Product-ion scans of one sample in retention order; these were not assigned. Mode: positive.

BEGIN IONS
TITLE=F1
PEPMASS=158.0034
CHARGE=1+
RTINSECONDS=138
57.0709 2
60.9875 1
78.9979 13
79.0222 2
84.9606 2
86.0044 1
97.0083 44
102.0920 5
106.9927 30
116.0058 7
117.0035 1
125.0030 100
148.0186 3
END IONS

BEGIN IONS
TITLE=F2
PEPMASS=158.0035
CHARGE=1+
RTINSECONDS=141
57.0709 2
60.9875 1
63.0031 1
78.9979 14
79.0221 1
84.9605 1
97.0083 42
102.0920 6
106.9926 33
116.0059 6
125.0030 100
130.0081 1
148.0188 2
158.0036 2
END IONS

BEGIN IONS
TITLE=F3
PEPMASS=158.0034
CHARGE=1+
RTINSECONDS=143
57.0708 2
63.0030 1
78.9980 12
80.0254 1
97.0083 39
102.0921 6
106.9926 30
116.0059 5
117.0038 1
125.0030 100
148.0191 3
158.0030 1
END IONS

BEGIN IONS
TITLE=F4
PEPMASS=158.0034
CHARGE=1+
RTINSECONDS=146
57.0709 2
60.9874 1
78.9979 13
79.0219 1
84.9605 1
86.0041 1
97.0083 41
102.0919 6
106.9926 28
116.0058 5
125.0029 100
148.0192 2
158.0030 1
END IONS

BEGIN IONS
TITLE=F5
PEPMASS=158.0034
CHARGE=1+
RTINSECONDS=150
57.0710 1
63.0032 1
78.9979 13
79.0222 1
84.9606 2
86.0045 1
95.0863 1
97.0084 40
102.0920 5
106.9926 30
116.0059 3
125.0030 100
148.0190 3
END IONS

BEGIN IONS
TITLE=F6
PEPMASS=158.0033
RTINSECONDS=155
57.0709 1
78.9979 13
84.9604 1
97.0083 41
102.0920 4
106.9926 31
116.0057 2
125.0030 100
130.0085 1
148.0190 2
158.0032 1
END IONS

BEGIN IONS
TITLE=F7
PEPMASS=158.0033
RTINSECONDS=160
60.9874 1
78.9979 15
79.0219 1
84.9605 1
95.0861 1
97.0083 39
102.0919 2
106.9926 29
116.0057 2
120.0242 1
125.0030 100
148.0188 3
158.0032 1
END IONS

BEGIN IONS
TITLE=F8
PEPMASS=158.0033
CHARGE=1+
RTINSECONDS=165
78.9979 14
84.9605 1
97.0084 41
102.0920 2
106.9926 31
116.0059 1
120.0242 1
125.0030 100
148.0187 2
158.0033 1
END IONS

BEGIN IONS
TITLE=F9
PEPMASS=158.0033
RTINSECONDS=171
60.9874 1
63.0031 1
78.9979 15
97.0083 42
102.0920 1
106.9926 31
116.0058 2
120.0244 1
125.0030 100
148.0189 3
158.0031 1
END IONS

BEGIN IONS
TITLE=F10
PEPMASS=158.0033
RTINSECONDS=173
60.9873 1
63.0030 1
78.9979 13
84.9605 1
95.0862 1
97.0083 42
106.9926 30
116.0056 2
120.0242 1
125.0030 100
148.0186 3
158.0031 1
END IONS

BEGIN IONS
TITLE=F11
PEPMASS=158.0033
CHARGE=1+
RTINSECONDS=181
60.9874 1
78.9979 13
97.0083 38
106.9926 29
120.0241 1
125.0030 100
148.0188 2
158.0035 2
END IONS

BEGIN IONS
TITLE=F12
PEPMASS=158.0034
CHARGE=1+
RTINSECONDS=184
60.9875 1
78.9979 13
97.0083 39
106.9926 30
116.0058 1
125.0029 100
130.0081 1
148.0188 3
158.0032 2
END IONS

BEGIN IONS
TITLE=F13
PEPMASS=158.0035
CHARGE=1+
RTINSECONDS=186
60.9875 1
78.9979 13
84.9605 1
95.0862 1
97.0083 40
106.9926 29
120.0241 1
125.0030 100
130.0082 1
148.0189 2
END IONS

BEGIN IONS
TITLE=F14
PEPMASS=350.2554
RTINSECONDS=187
56.0505 9
62.9905 2
75.0265 2
77.0426 4
87.0633 6
90.9775 3
91.0216 2
93.0374 4
105.0737 63
107.0529 11
109.0322 12
115.0940 6
121.0683 3
123.0840 2
133.1047 100
135.0840 18
143.0889 24
144.1205 3
156.1208 3
171.1203 82
218.1576 14
262.7587 1
282.9064 1
350.2551 61
END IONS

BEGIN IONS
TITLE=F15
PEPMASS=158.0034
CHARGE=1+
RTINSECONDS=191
63.0031 1
78.9979 13
97.0084 39
106.9926 28
125.0030 100
148.0189 3
END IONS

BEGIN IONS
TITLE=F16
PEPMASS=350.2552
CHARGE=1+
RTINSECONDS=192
56.0505 9
59.0323 2
77.0426 7
87.0633 5
91.0217 2
93.0372 3
95.0168 2
105.0737 68
107.0528 14
109.0321 12
115.0945 11
121.0683 2
123.0843 2
133.1047 100
135.0840 24
143.0889 25
144.1203 3
156.1206 3
171.1203 91
218.1579 13
339.6820 2
350.2551 61
END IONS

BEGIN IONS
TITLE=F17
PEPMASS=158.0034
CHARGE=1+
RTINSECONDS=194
63.0031 1
78.9979 13
97.0083 42
106.9925 30
120.0240 1
125.0030 100
148.0187 3
158.0035 1
END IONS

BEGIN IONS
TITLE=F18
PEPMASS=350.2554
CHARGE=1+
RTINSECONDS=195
56.0506 8
59.0322 3
66.0957 1
75.0268 2
77.0426 5
87.0633 3
89.1165 1
90.9778 1
105.0737 56
107.0528 9
109.0324 10
115.0943 8
121.0687 3
123.0838 2
133.1048 100
135.0840 17
143.0890 24
144.1211 2
171.1204 91
218.1577 17
232.7871 2
232.8618 2
246.8919 1
327.8181 2
350.2553 61
END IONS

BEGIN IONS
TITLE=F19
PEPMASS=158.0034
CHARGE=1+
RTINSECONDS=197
60.9875 1
78.9979 12
84.9606 1
95.0862 1
97.0083 41
106.9926 29
120.0239 1
125.0030 100
148.0190 3
158.0031 2
END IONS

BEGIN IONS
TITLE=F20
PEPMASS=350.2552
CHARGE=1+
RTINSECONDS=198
56.0504 8
59.0322 2
62.9906 1
75.0270 1
77.0426 4
86.0608 2
87.0634 3
90.9770 1
93.0379 2
96.9964 1
105.0737 51
107.0529 8
109.0322 14
115.0942 8
121.0681 3
133.0318 1
133.1047 100
135.0838 17
143.0891 25
144.1209 2
156.1207 2
171.1203 98
189.1316 2
214.0710 1
218.1575 18
350.2551 62
END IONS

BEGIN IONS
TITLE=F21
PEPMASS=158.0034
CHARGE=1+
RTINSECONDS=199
60.9875 1
78.9979 13
97.0083 39
106.9926 29
116.0061 1
120.0243 1
125.0030 100
130.0085 1
148.0188 2
158.0032 2
END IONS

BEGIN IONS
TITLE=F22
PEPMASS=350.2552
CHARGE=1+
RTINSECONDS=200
56.0506 7
59.0321 2
62.9908 2
75.0271 1
77.0426 4
86.0609 1
87.0634 3
90.9774 2
91.0215 2
93.0378 3
97.8723 1
105.0737 50
107.0529 9
109.0323 14
115.0940 9
121.0681 3
133.0314 1
133.1047 96
134.1000 2
135.0841 17
139.0082 1
143.0891 26
144.1209 2
156.1210 2
171.1204 100
218.1577 15
350.2549 68
END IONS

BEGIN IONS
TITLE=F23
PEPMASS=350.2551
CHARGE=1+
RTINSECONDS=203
56.0506 9
59.0321 2
65.0964 2
77.0426 5
87.0633 3
91.0222 2
91.9625 2
93.0375 4
105.0737 47
107.0528 9
109.0322 12
115.0942 8
133.1047 84
135.0840 20
143.0890 22
143.0991 3
144.1204 3
171.1204 100
183.1741 2
218.1580 19
327.1972 2
350.2551 67
END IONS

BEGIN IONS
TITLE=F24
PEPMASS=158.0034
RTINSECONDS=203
60.9875 1
78.9979 13
95.0862 1
97.0083 40
106.9926 28
125.0030 100
148.0189 3
152.9979 1
158.0033 1
END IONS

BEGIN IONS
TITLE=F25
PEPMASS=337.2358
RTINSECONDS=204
50.9112 1
51.0106 1
62.8916 1
103.0760 2
108.9643 1
127.0373 6
129.0525 2
290.8954 3
308.9096 3
333.1967 1
337.2350 100
END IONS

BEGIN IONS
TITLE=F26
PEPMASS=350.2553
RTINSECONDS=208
56.0506 7
59.0322 2
62.9906 1
69.9331 1
75.0271 1
77.0426 5
87.0633 4
91.0217 2
93.0377 2
98.9760 11
105.0737 57
107.0535 10
109.0322 12
112.9920 2
114.0642 1
115.0942 9
116.9866 4
121.0685 2
133.1047 100
135.0816 31
143.0889 23
144.1207 2
156.1208 2
161.0972 2
171.1203 91
173.0962 2
191.1053 2
195.0328 2
209.1168 2
218.1574 18
225.0441 5
243.0548 3
341.1075 2
350.2549 76
END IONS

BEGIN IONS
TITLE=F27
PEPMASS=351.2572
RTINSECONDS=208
56.0506 11
75.0267 5
77.0427 7
90.9774 29
105.0737 75
106.0725 11
106.0780 7
107.0528 15
109.0324 17
115.0948 8
133.1046 93
134.1079 40
135.0826 24
136.0848 9
137.8678 4
143.0889 20
144.0916 15
156.1200 5
171.1203 53
172.1225 63
218.1584 10
219.1604 16
282.9073 7
295.3583 5
300.9168 5
305.0630 4
310.2346 12
351.2557 100
END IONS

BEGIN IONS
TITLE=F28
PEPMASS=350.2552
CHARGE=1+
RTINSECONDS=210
56.0505 9
59.0321 2
71.9764 2
75.0269 1
77.0427 4
87.0634 5
91.0217 2
91.9636 2
93.0374 2
95.0166 1
105.0737 62
107.0532 10
109.0322 13
115.0941 10
121.0687 3
133.1047 100
135.0839 19
143.0890 29
144.1211 2
156.8251 1
171.1203 83
202.1420 1
218.1581 8
224.9114 1
233.1526 1
270.1919 1
350.2552 33
END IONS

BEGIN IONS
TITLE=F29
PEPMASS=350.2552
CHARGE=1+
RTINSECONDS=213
56.0505 4
56.9658 6
77.0426 2
87.0635 2
91.0220 2
95.0497 2
98.9761 54
105.0737 33
107.0494 16
109.0319 7
112.9915 4
115.0944 5
116.9865 17
131.0021 4
133.1047 62
134.9969 3
135.0808 100
136.0842 9
143.0891 19
144.1205 2
147.0802 2
161.0964 3
171.1203 73
173.0962 6
184.0653 3
191.1075 4
193.0695 3
207.0331 4
209.1177 10
218.1578 14
225.0437 16
243.0543 10
325.1809 2
341.1056 7
342.1091 2
350.2548 53
END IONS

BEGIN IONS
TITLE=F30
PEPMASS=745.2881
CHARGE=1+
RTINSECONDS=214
56.9657 2
112.9912 6
131.0017 6
135.0806 2
149.0123 2
207.0328 8
225.0431 15
243.0542 2
247.0636 2
285.0802 3
301.0749 3
302.0830 1
303.0901 3
315.0899 4
323.0950 7
327.0913 1
329.1053 1
333.1014 3
341.1057 75
353.1081 1
355.1244 1
359.1167 3
379.1214 3
395.1178 1
397.1317 35
625.2448 13
699.2832 100
724.6671 1
740.3134 2
745.2884 11
END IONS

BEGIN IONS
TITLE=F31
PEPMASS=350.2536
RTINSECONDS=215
56.0504 2
56.9655 8
87.0629 2
95.0496 2
98.9757 60
105.0734 11
107.0493 18
109.0319 2
112.9911 5
116.9860 17
131.0012 3
133.0649 2
133.1043 16
134.9968 3
135.0803 100
136.0837 6
143.0886 5
147.0806 2
161.0955 4
169.0173 2
171.1197 15
173.0959 7
180.0609 2
191.1068 2
193.0701 3
207.0330 6
209.1168 13
210.1209 2
218.1557 2
225.0431 20
243.0533 11
266.1064 2
325.1803 3
341.1065 7
342.1093 2
350.2529 9
END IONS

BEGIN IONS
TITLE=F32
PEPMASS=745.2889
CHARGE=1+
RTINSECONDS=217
52.0142 1
56.9658 4
60.8997 1
112.9912 12
131.0016 9
135.0807 5
149.0122 3
172.9463 1
207.0330 12
209.0486 2
225.0432 24
243.0540 3
247.0651 3
265.0754 3
285.0797 5
301.0758 3
303.0900 6
305.1571 2
315.0903 5
323.0946 11
329.1072 2
333.1011 5
341.1056 98
359.1146 8
379.1216 4
397.1315 40
551.2098 2
625.2444 14
699.2828 100
740.3128 2
741.0828 2
745.2903 7
END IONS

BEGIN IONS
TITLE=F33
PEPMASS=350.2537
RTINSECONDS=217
55.9158 2
56.0503 3
56.9656 7
87.0631 4
91.0216 2
91.9632 4
98.9757 53
105.0733 30
107.0491 17
109.0318 6
112.9912 2
115.0941 4
116.9862 16
131.0012 3
133.1043 51
134.9960 2
135.0804 100
136.0840 6
143.0884 12
161.0959 3
171.1198 51
173.0958 6
191.1061 4
193.0693 3
207.0327 5
209.1172 14
218.1568 9
225.0430 21
243.0530 12
341.1060 6
350.2532 25
END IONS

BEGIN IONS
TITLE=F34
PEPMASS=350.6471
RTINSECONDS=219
56.0503 6
56.9657 6
77.0423 3
90.9771 9
91.0215 3
93.0372 2
98.9757 58
105.0733 41
106.0730 2
107.0489 16
109.0320 7
112.9911 4
115.0936 5
116.9861 20
131.0019 5
133.1043 66
134.1072 3
135.0804 100
136.0836 11
143.0886 16
161.0961 2
171.1198 60
173.0963 4
178.9506 3
191.1069 3
193.0698 2
199.0696 4
207.0324 4
209.1169 13
218.1575 7
225.0438 20
226.0450 3
243.0541 13
282.9044 4
325.1798 3
341.1057 6
END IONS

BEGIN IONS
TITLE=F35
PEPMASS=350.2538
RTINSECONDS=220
56.0502 6
56.9656 5
59.0320 3
77.0424 3
87.0630 6
91.0212 3
95.0495 4
98.9756 55
105.0732 67
107.0499 16
109.0318 12
112.9912 4
115.0936 12
116.9859 18
131.0016 5
133.1041 88
134.9965 3
135.0803 100
136.0838 8
143.0885 21
144.1197 3
147.0803 3
166.1584 2
171.1196 80
173.0957 5
193.0694 5
207.0324 5
209.1171 13
218.1573 11
225.0432 21
243.0531 12
269.7427 2
274.1304 2
323.0952 4
341.1057 7
350.2531 61
END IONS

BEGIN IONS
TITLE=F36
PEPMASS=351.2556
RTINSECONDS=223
53.9747 3
56.0502 10
56.9656 4
67.0164 3
77.0422 6
84.9604 4
87.0631 5
90.9769 26
98.9756 12
105.0732 56
106.0724 7
106.0777 7
107.0526 11
109.0319 20
115.0939 6
116.9859 4
133.1041 100
134.1070 32
135.0815 24
136.0842 14
143.0884 25
144.0911 14
171.1195 83
172.1219 71
218.1570 6
219.1585 10
282.9046 4
286.9318 4
351.2555 85
END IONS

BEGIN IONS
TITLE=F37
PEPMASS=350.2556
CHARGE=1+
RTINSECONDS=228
56.0506 6
59.0322 3
75.0271 3
77.0426 4
87.0635 5
90.9776 2
91.0215 1
93.0375 3
98.9762 3
105.0738 56
107.0531 11
109.0324 11
115.0942 8
116.9865 2
117.9203 1
121.0685 2
132.0482 1
133.1049 99
135.0840 21
143.0893 26
144.1207 3
147.0679 1
171.1205 100
218.1580 16
282.9062 1
333.7180 1
350.2554 67
END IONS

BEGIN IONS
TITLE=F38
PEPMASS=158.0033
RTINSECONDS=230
78.9978 12
95.0860 3
97.0082 40
102.0917 1
106.9924 29
125.0028 100
148.0187 3
158.0033 1
END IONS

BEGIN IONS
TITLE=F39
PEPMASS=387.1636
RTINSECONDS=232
56.9658 26
57.0708 1
66.8985 1
71.9364 1
84.9601 1
100.8511 1
107.0868 1
136.9215 10
154.9323 29
156.9478 1
165.9374 1
172.9430 77
190.9535 79
195.9588 2
208.9647 4
213.9701 3
243.1638 2
261.1753 2
305.1096 3
323.1199 22
341.1310 100
346.1365 2
359.1415 8
364.1469 8
END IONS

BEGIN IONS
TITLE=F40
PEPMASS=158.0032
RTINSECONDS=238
78.9978 14
95.0496 1
95.0863 3
97.0083 41
102.0919 1
106.9925 31
125.0029 100
148.0187 3
END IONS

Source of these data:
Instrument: LTQ Orbitrap
Preparation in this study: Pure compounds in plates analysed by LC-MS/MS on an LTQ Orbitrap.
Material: pure plant-derived natural compounds
Method: LTQ Orbitrap, LC-MS/MS
Run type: standard
Data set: MSMS-Chooser-[PF076-STDS-01]
Accession: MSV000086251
